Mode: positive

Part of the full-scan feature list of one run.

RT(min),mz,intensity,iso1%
13.23,184.986,5.3e1,-
13.37,184.988,5.9e1,-
13.57,184.985,6.5e1,-
13.58,539.187,8.6e1,-
13.60,505.251,6.3e1,-
13.61,465.259,1.4e2,28
13.61,447.249,1.0e2,-
13.61,311.255,3.7e2,26
13.61,483.268,5.4e1,32
13.66,139.989,8.1e1,-
13.71,184.988,6.1e1,-
13.72,340.357,5.3e1,-
13.76,143.961,5.8e1,-
13.81,340.356,6.9e1,-
13.84,184.988,6.5e1,-
13.88,111.520,6.2e1,-
14.02,143.963,6.3e1,-
14.06,184.985,7.4e1,-
14.09,143.959,5.6e1,-
14.19,139.989,8.9e1,-
14.19,279.228,6.9e1,-
14.20,279.235,8.6e1,18
14.21,141.979,5.4e1,-
14.23,143.960,6.7e1,-
14.27,184.985,7.7e1,-
14.36,143.964,5.8e1,-
14.36,243.886,5.2e1,-
14.43,139.987,9.2e1,-
14.53,243.886,5.5e1,-
14.57,448.250,6.4e1,-
14.57,270.092,5.5e1,-
14.60,466.264,7.1e1,-
14.63,447.247,2.8e2,29
14.65,311.256,1.0e2,-
14.65,256.264,6.2e1,-
14.66,465.258,2.9e2,-
14.66,539.186,9.9e1,-
14.70,637.298,1.2e2,-
14.70,505.252,1.0e2,-
14.77,243.888,6.1e1,-
14.92,243.883,8.3e1,-
14.96,141.982,9.1e1,-
14.98,313.272,8.6e1,-
15.05,140.993,7.3e1,-
15.06,507.270,7.0e1,-
15.07,113.015,7.9e1,-
15.12,143.962,1.2e2,-
15.12,186.981,6.6e1,-
15.13,115.966,6.8e1,-
15.14,100.012,7.3e1,-
15.15,144.981,5.7e1,-
15.17,111.015,8.4e2,-
15.17,111.521,1.6e2,-
15.17,243.885,1.0e2,-
15.19,144.984,5.5e1,-
15.20,112.015,4.6e2,-
15.20,139.988,2.2e2,-
15.20,141.983,1.1e2,-
15.21,113.016,9.6e1,-
15.23,182.967,7.3e1,-
15.24,184.986,1.2e2,-
15.24,182.963,6.4e1,-
15.25,144.981,5.8e1,-
15.27,100.508,2.3e2,-
15.27,112.518,9.7e1,-
15.29,145.958,5.5e1,-
15.34,568.184,1.1e2,-
15.34,582.211,1.1e2,-
15.35,371.102,2.3e2,40
15.36,559.129,2.2e2,55
15.36,554.168,7.9e1,-
15.36,593.269,7.7e1,50
15.38,144.984,6.1e1,-
15.40,140.995,8.8e1,-
15.40,182.966,6.2e1,-
15.47,143.961,1.0e2,-
15.54,578.558,5.5e1,-
15.55,141.984,8.6e1,-
15.56,182.968,5.8e1,-
15.56,580.574,5.3e1,-
15.56,564.542,5.3e1,-
15.58,550.527,5.8e1,-
15.60,536.510,5.3e1,46
15.64,606.592,5.8e1,-
15.67,550.530,6.6e1,-
15.68,538.530,5.7e1,-
15.70,144.983,6.3e1,-
15.71,608.604,5.3e1,-
15.72,338.340,3.8e2,29
15.72,406.329,2.4e2,-
15.72,384.347,1.3e2,-
15.74,564.540,5.9e1,-
15.75,143.961,7.9e1,-
15.77,580.582,5.7e1,-
15.78,580.572,6.1e1,-
15.78,554.554,5.6e1,-
15.80,144.984,6.1e1,-
15.80,243.887,5.3e1,-
15.81,604.577,6.0e1,-
15.85,590.562,5.9e1,52
15.86,184.988,6.4e1,-
15.86,144.982,5.9e1,-
15.86,590.555,5.6e1,55
15.87,550.532,5.7e1,-
15.88,576.543,5.7e1,-
15.89,580.580,6.7e1,-
15.89,608.604,5.3e1,-
15.90,566.558,6.9e1,-
15.90,604.568,5.9e1,-
15.91,578.559,7.1e1,-
15.91,620.600,6.2e1,-
15.93,143.958,5.5e1,-
15.94,622.618,5.6e1,-
15.96,552.545,6.8e1,-
15.96,550.527,6.2e1,-
15.99,604.573,6.2e1,-
16.00,538.527,5.4e1,-
16.01,592.568,6.5e1,58
16.02,284.293,1.5e2,-
16.03,608.602,6.0e1,47
16.03,596.602,5.6e1,-
16.04,622.600,5.3e1,-
16.05,562.521,5.5e1,-
16.06,406.326,6.1e1,-
16.07,552.536,5.7e1,-
16.07,550.535,5.5e1,-
16.08,310.308,4.5e2,24
16.08,620.605,5.5e1,-
16.09,606.594,6.4e1,-
16.09,590.563,5.6e1,-
16.13,592.566,7.0e1,-
16.13,632.607,5.9e1,-
16.13,554.560,5.7e1,-
16.13,648.635,5.2e1,-
16.15,578.555,7.1e1,-
16.16,582.583,5.7e1,-
16.18,580.572,7.9e1,-
16.18,576.542,5.4e1,-
16.18,564.545,5.9e1,-
16.22,566.561,6.8e1,-
16.23,336.325,1.3e2,-
16.23,592.575,6.4e1,-
16.24,550.532,5.8e1,-
16.25,620.609,6.3e1,-
16.25,604.584,5.5e1,-
16.26,552.540,6.3e1,-
16.26,622.611,5.4e1,65
16.27,568.568,5.9e1,-
16.29,628.196,7.1e1,-
16.29,633.146,1.9e2,-
16.30,582.593,6.2e1,-
16.30,629.187,5.6e1,-
16.31,620.605,5.9e1,-
16.34,606.593,7.0e1,-
16.34,608.611,6.0e1,-
16.36,592.567,6.3e1,-
16.37,564.542,5.4e1,-
16.38,578.563,6.3e1,-
16.39,144.983,8.9e1,-
16.39,622.626,5.4e1,-
16.41,594.587,7.0e1,-
16.44,606.584,6.2e1,-
16.44,622.617,5.6e1,-
16.44,618.581,5.2e1,-
16.45,590.565,5.4e1,-
16.47,582.585,5.5e1,-
16.49,624.635,5.5e1,-
16.49,406.325,5.4e1,38
16.52,594.584,6.8e1,-
16.53,634.614,5.6e1,-
16.56,606.590,6.2e1,-
16.57,578.545,5.3e1,-
16.62,101.071,1.5e2,-
16.65,618.593,5.9e1,-
16.65,568.570,5.4e1,-
16.66,606.590,6.1e1,-
16.66,578.558,5.8e1,-
16.67,592.574,6.1e1,-
16.67,620.603,5.9e1,-
16.70,413.261,9.5e2,26
16.70,391.281,6.2e2,24
16.70,803.534,2.5e2,53
16.70,149.023,1.9e2,-
16.71,279.159,8.6e1,-
16.71,415.286,6.3e1,-
16.71,167.033,5.9e1,-
16.71,436.342,5.3e1,-
16.73,393.296,3.1e2,-
16.73,371.309,7.4e1,-
16.73,394.305,6.4e1,-
16.75,610.184,8.4e1,-
16.75,566.551,5.3e1,-
16.76,606.590,6.7e1,-
16.78,608.599,6.1e1,-
16.79,564.539,5.9e1,-
16.83,648.633,5.5e1,-
16.84,580.570,6.1e1,-
16.87,552.542,5.3e1,-
16.88,582.580,5.3e1,-
16.89,594.588,6.1e1,-
16.90,608.604,6.4e1,-
16.94,551.186,8.8e1,-
16.95,541.117,1.9e2,46
16.95,550.172,1.9e2,-
16.95,557.083,9.1e1,42
16.95,620.596,6.0e1,-
16.95,536.159,8.5e2,52
16.95,552.176,7.9e1,31
16.95,144.982,6.2e1,-
16.96,557.091,6.6e1,58
17.01,650.639,5.2e1,-
17.02,552.535,6.8e1,51
17.02,604.572,5.6e1,-
17.02,538.519,5.3e1,-
17.03,622.607,6.4e1,-
17.03,596.592,6.4e1,-
17.03,610.614,6.2e1,-
17.03,636.629,6.0e1,-
17.03,182.191,5.7e1,-
17.04,606.581,7.2e1,-
17.04,144.984,7.0e1,-
17.05,339.336,1.5e3,-
17.05,675.667,3.7e2,58
17.05,338.780,2.8e2,-
17.05,250.176,2.0e2,-
17.05,338.864,1.9e2,-
17.05,228.195,1.3e2,-
17.05,322.312,7.3e1,-
17.06,340.352,1.9e2,-
17.06,685.440,5.7e1,-
17.06,664.648,5.6e1,-
17.06,312.324,1.2e2,-
17.06,592.571,7.1e1,-
17.07,576.538,6.3e1,-
17.08,582.587,7.0e1,-
17.08,650.650,5.4e1,-
17.09,413.261,5.9e1,-
17.10,608.602,8.1e1,-
17.10,582.579,7.0e1,-
17.10,634.622,6.1e1,-
17.11,594.590,7.9e1,55
17.11,608.595,7.9e1,-
17.11,648.629,6.8e1,-
17.11,182.188,6.1e1,-
17.12,606.588,8.6e1,-
17.12,144.985,7.4e1,-
17.12,562.521,5.6e1,-
17.12,552.545,8.6e1,-
17.12,566.555,8.2e1,-
17.12,550.519,5.5e1,-
17.13,636.626,6.6e1,-
17.13,638.630,5.5e1,-
17.14,622.618,7.8e1,59
17.14,618.581,6.6e1,-
17.14,630.573,5.3e1,-
17.15,580.572,7.8e1,-
17.15,660.628,6.8e1,-
17.15,662.648,6.7e1,-
17.15,596.605,6.7e1,-
17.16,550.525,6.0e1,-
17.17,602.557,5.7e1,-
17.17,564.544,6.5e1,-
17.17,644.592,5.7e1,-
17.17,660.638,5.6e1,-
17.17,638.641,5.3e1,-
17.17,605.570,5.2e1,-
17.19,592.567,7.8e1,-
17.19,650.645,6.8e1,-
17.19,623.609,5.8e1,-
17.19,182.191,5.7e1,-
17.19,536.509,5.4e1,-
17.20,616.578,5.2e1,-
17.21,588.543,5.4e1,-
17.22,594.588,9.3e1,-
17.22,646.615,5.9e1,-
17.22,576.533,7.0e1,-
17.22,554.556,5.6e1,-
17.23,620.602,9.2e1,49
17.23,632.599,7.9e1,-
17.23,616.566,6.2e1,-
17.23,610.617,6.1e1,-
17.23,678.680,5.3e1,-
17.23,540.538,5.2e1,-
17.24,634.616,8.3e1,-
17.24,618.586,7.3e1,-
17.24,636.636,6.9e1,-
17.24,568.570,6.8e1,-
17.25,578.555,7.4e1,-
17.25,564.533,6.2e1,-
17.26,604.573,8.6e1,-
17.27,632.595,6.6e1,-
17.27,648.628,6.1e1,-
17.27,595.581,5.2e1,-
17.28,592.572,7.9e1,-
17.28,608.596,8.0e1,-
17.28,596.598,7.3e1,-
17.29,650.635,7.4e1,-
17.31,764.525,5.7e2,41
17.31,338.337,1.2e2,32
17.31,747.527,8.8e1,-
17.31,701.405,8.4e1,-
17.31,552.536,6.7e1,-
17.31,566.548,5.9e1,-
17.32,750.513,6.9e2,52
17.32,708.503,5.9e2,50
17.32,685.429,5.7e2,50
17.32,694.489,4.9e2,46
17.32,663.447,3.9e2,48
17.32,742.491,8.5e1,-
17.32,664.671,5.8e1,-
17.33,763.508,4.5e2,-
17.33,747.514,1.0e2,-
17.33,737.540,5.5e1,-
17.33,736.526,6.6e1,-
17.33,662.653,6.0e1,-
17.35,577.533,5.2e1,-
17.37,618.588,6.4e1,-
17.38,592.568,7.9e1,-
17.38,582.580,5.8e1,-
17.39,622.616,8.2e1,-
17.39,648.634,5.9e1,-
17.39,552.542,6.6e1,-
17.39,676.662,5.3e1,-
17.41,578.553,7.4e1,-
17.41,610.605,6.6e1,-
17.43,582.590,6.7e1,-
17.43,662.646,6.2e1,-
17.44,564.539,8.3e1,-
17.44,632.598,7.0e1,-
17.45,594.583,9.5e1,-
17.45,548.501,5.3e1,-
17.45,588.544,5.2e1,-
17.46,562.526,5.6e1,-
17.46,536.507,5.5e1,-
17.46,553.536,5.2e1,-
17.47,634.620,8.1e1,-
17.48,592.575,9.3e1,-
17.49,650.641,7.7e1,-
17.49,636.633,7.4e1,-
17.49,566.559,7.1e1,-
17.50,797.508,2.2e2,45
17.50,792.560,8.3e1,-
17.50,550.520,5.9e1,-
17.50,590.550,6.3e1,-
17.51,578.557,7.6e1,-
17.51,604.568,7.2e1,-
17.51,648.629,6.9e1,-
17.51,566.549,6.7e1,-
17.51,678.662,5.3e1,-
17.53,596.590,8.5e1,-
17.53,594.589,8.3e1,-
17.54,582.582,7.3e1,-
17.54,638.648,5.4e1,-
17.55,564.550,7.8e1,-
17.55,552.538,5.8e1,-
17.56,622.623,7.0e1,-
17.56,576.543,6.5e1,-
17.57,662.637,5.8e1,-
17.58,171.184,1.6e2,-
17.58,100.111,8.9e1,-
17.60,105.955,7.6e1,-
17.60,660.627,5.3e1,-
17.61,608.599,8.0e1,-
17.62,566.557,6.7e1,-
17.63,265.962,6.2e1,-
17.63,610.616,6.1e1,63
17.64,646.612,6.7e1,-
17.64,602.550,5.4e1,-
17.64,591.547,5.4e1,-
17.66,594.585,8.7e1,-
17.66,664.659,6.1e1,-
17.66,576.535,5.4e1,-
17.66,536.515,5.4e1,-
17.67,636.630,7.4e1,-
17.68,568.570,6.1e1,-
17.68,619.580,5.5e1,-
17.69,634.613,7.7e1,-
17.70,580.573,8.8e1,-
17.70,624.627,6.4e1,-
17.70,650.647,6.3e1,-
17.70,538.524,6.3e1,-
17.71,622.612,8.7e1,-
17.71,592.568,7.7e1,-
17.72,596.594,7.1e1,-
17.72,664.665,5.7e1,-
17.72,552.542,7.2e1,-
17.73,632.596,6.9e1,-
17.73,576.534,6.1e1,-
17.73,568.571,5.6e1,-
17.74,618.589,7.3e1,-
17.74,590.553,6.4e1,-
17.75,582.589,7.0e1,-
17.75,562.526,5.6e1,-
17.75,630.586,5.6e1,-
17.75,644.601,5.3e1,-
17.76,608.595,8.7e1,-
17.76,606.588,8.2e1,-
17.76,634.618,7.7e1,-
17.76,580.565,7.1e1,-
17.77,564.544,7.3e1,-
